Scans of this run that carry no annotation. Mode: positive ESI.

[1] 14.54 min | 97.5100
  56.9655 | 100
  70.9421 | 8
  72.9165 | 5
  72.9376 | 59
  78.9975 | 5
  79.0543 | 5
  87.0044 | 79
  90.9481 | 12
  96.0098 | 9

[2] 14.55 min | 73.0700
  55.0548 | 100
  55.1112 | 65
  56.0501 | 77
  57.4577 | 63
  60.9742 | 58
  71.1081 | 58

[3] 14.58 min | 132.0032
  72.9377 | 100
  73.0653 | 3
  88.0046 | 44
  89.0023 | 15
  90.9481 | 21
  97.0098 | 21
  98.0075 | 8
  113.9638 | 75
  115.9641 | 36
  117.9596 | 15

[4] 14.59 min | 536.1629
  73.0472 | 9
  149.0449 | 37
  167.0551 | 10
  281.0489 | 43
  299.0609 | 100
  300.0630 | 8
  344.9763 | 8
  359.0250 | 6
  415.0360 | 7
  471.4534 | 6

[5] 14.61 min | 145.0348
  62.9297 | 3
  78.9976 | 5
  84.9601 | 5
  85.9457 | 5
  100.1123 | 8
  103.9559 | 18
  104.0089 | 28
  121.9660 | 12
  122.0192 | 100
  126.9718 | 10

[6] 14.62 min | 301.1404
  84.9601 | 8
  206.8879 | 32
  208.8830 | 13
  218.8674 | 26
  219.8962 | 52
  226.8947 | 8
  236.8776 | 78
  237.9071 | 100
  254.8864 | 19
  301.1397 | 48

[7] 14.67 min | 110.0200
  56.9655 | 9
  72.9377 | 25
  77.9993 | 7
  79.0183 | 12
  87.0044 | 100
  88.0046 | 14
  88.0235 | 7
  90.9480 | 9
  96.0096 | 14
  97.0098 | 8

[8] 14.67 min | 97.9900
  56.9656 | 66
  59.0082 | 8
  72.9155 | 8
  72.9377 | 100
  74.0535 | 8
  87.0045 | 96
  90.9479 | 18
  96.0099 | 31

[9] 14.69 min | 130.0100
  72.9376 | 5
  77.9992 | 4
  78.9974 | 4
  87.0044 | 42
  88.0045 | 4
  96.0095 | 5
  111.9684 | 8
  112.9667 | 5
  113.9637 | 100
  115.9641 | 4

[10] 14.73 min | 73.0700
  50.6269 | 63
  53.4158 | 65
  55.0548 | 100
  60.2608 | 71

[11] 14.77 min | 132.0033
  72.9377 | 100
  73.0653 | 4
  88.0046 | 23
  89.0023 | 9
  90.9480 | 22
  97.0098 | 16
  98.0075 | 5
  113.9637 | 69
  115.9640 | 24
  117.9595 | 9

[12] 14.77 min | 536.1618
  73.0474 | 8
  149.0445 | 44
  167.0554 | 13
  225.9516 | 8
  239.0958 | 9
  281.0510 | 30
  299.0615 | 100
  300.0641 | 10
  344.9749 | 29
  415.0384 | 8

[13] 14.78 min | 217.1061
  69.0705 | 30
  83.0496 | 15
  101.0597 | 7
  111.0441 | 35
  111.1169 | 24
  155.0699 | 71
  157.9651 | 10
  173.0805 | 65
  176.9843 | 13
  217.1052 | 100

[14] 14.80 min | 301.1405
  206.8878 | 41
  208.8826 | 11
  218.8671 | 16
  219.8968 | 66
  236.8763 | 65
  236.9494 | 10
  237.9077 | 100
  254.8874 | 29
  255.9176 | 10
  301.1401 | 81

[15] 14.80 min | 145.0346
  62.9297 | 3
  78.9975 | 4
  84.9602 | 3
  85.9458 | 2
  100.1124 | 9
  103.9559 | 12
  104.0089 | 28
  121.9662 | 10
  122.0192 | 100
  126.9720 | 6

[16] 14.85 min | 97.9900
  56.9656 | 70
  72.9377 | 58
  77.9990 | 4
  79.0183 | 3
  81.0702 | 11
  86.0067 | 4
  87.0044 | 100
  90.0228 | 3
  90.9480 | 26
  96.0096 | 18

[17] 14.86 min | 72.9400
  55.0549 | 92
  56.0501 | 100
  60.8503 | 43
  61.8934 | 39
  64.0786 | 37
  65.3228 | 40
  68.8195 | 40

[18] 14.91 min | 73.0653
  51.1156 | 11
  51.2907 | 11
  53.4145 | 12
  55.0549 | 15
  66.6321 | 10
  68.1824 | 13
  73.0652 | 100

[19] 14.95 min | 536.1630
  73.0475 | 14
  148.8138 | 7
  149.0447 | 47
  167.0555 | 23
  195.1595 | 7
  281.0509 | 43
  299.0612 | 100
  300.0660 | 8
  344.9741 | 13
  359.0297 | 7

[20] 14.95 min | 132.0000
  72.9377 | 100
  73.0655 | 4
  88.0046 | 21
  89.0024 | 11
  90.9481 | 26
  97.0098 | 11
  98.0075 | 6
  113.9638 | 77
  115.9641 | 20
  117.9595 | 7

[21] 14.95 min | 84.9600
  51.0254 | 14
  56.9654 | 100
  67.0172 | 83
  84.9603 | 36

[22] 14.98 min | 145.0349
  78.9975 | 4
  84.9601 | 5
  85.9459 | 3
  97.0077 | 3
  100.1123 | 11
  103.9558 | 12
  104.0089 | 26
  121.9661 | 8
  122.0192 | 100
  126.9719 | 7

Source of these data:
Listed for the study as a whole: Bacteria, Fungi
MS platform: Q Exactive Plus
Study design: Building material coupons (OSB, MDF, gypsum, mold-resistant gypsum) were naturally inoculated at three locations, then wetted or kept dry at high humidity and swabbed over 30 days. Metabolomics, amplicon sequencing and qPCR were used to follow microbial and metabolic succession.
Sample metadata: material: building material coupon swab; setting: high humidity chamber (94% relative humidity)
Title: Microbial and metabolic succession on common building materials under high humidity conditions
